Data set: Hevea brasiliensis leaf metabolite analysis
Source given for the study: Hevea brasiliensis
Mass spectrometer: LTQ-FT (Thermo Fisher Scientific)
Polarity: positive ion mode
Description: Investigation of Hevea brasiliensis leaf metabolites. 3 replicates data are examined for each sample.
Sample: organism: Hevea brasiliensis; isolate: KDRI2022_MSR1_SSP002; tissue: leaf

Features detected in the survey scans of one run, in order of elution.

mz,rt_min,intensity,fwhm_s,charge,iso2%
1103.624,52.36,2.7e3,77,-,-
270.301,52.56,2.7e3,18,-,-
822.896,52.59,3.5e3,28,-,-
311.995,52.59,2.8e3,18,-,-
309.998,52.63,6.8e3,21,-,-
269.805,52.63,4.3e3,16,3,-
359.743,52.63,3.2e3,30,-,-
397.213,52.67,2.1e4,26,-,-
405.208,52.67,8.9e3,11,-,-
305.143,52.67,8.3e3,16,-,-
405.698,52.67,4.8e3,30,-,-
397.202,52.67,4.8e3,45,-,-
203.096,52.67,3.4e3,14,3,-
832.853,52.67,3.3e3,14,-,-
270.144,52.67,3.2e3,16,-,-
1240.541,52.67,2.9e3,34,-,-
826.412,52.67,2.7e3,33,-,-
1101.669,52.70,8.7e3,21,-,-
681.351,52.70,3.6e3,16,-,-
203.425,52.70,3.3e3,14,-,-
802.390,52.70,2.8e3,16,-,-
680.339,52.74,3.4e3,16,-,-
304.641,52.87,2.2e4,26,2,-
405.460,52.87,7.7e3,15,-,-
609.238,52.87,7.1e3,19,-,-
405.188,52.87,5.3e3,36,2,-
203.097,52.87,4.7e3,12,-,-
405.439,52.87,4.3e3,31,-,-
398.216,52.87,3.7e3,14,-,-
305.147,52.87,3.2e3,20,-,-
308.001,52.91,9.3e3,10,-,-
309.998,52.91,7.0e3,17,-,-
1218.559,52.91,3.2e3,19,-,-
829.374,52.91,3.2e3,10,2,-
405.711,52.91,2.8e3,14,-,-
405.196,52.94,1.1e4,17,-,-
305.136,52.94,1.1e4,30,-,-
405.447,52.94,1.1e4,12,-,-
561.841,52.94,3.6e3,13,-,-
311.995,52.94,2.9e3,15,-,-
304.643,52.98,1.1e4,34,-,-
308.002,52.98,7.8e3,19,-,-
304.645,52.98,5.0e3,15,-,-
224.945,52.98,3.6e3,20,-,-
832.885,52.98,2.8e3,10,-,-
810.373,54.19,1.6e4,13,2,-
810.401,54.19,1.5e4,13,2,-
821.408,54.19,9.2e3,13,2,-
397.213,54.19,3.6e3,16,-,-
405.197,54.19,3.3e3,13,-,-
625.277,54.19,2.9e3,13,-,-
405.208,54.19,2.9e3,19,-,-
810.419,54.76,2.1e4,16,2,-
810.905,54.76,8.4e3,16,-,-
810.375,54.76,7.2e3,13,2,-
821.410,54.76,4.5e3,29,2,-
811.406,54.76,3.1e3,16,-,-
631.265,55.29,3.0e3,64,-,-
609.273,55.40,6.0e3,32,-,-
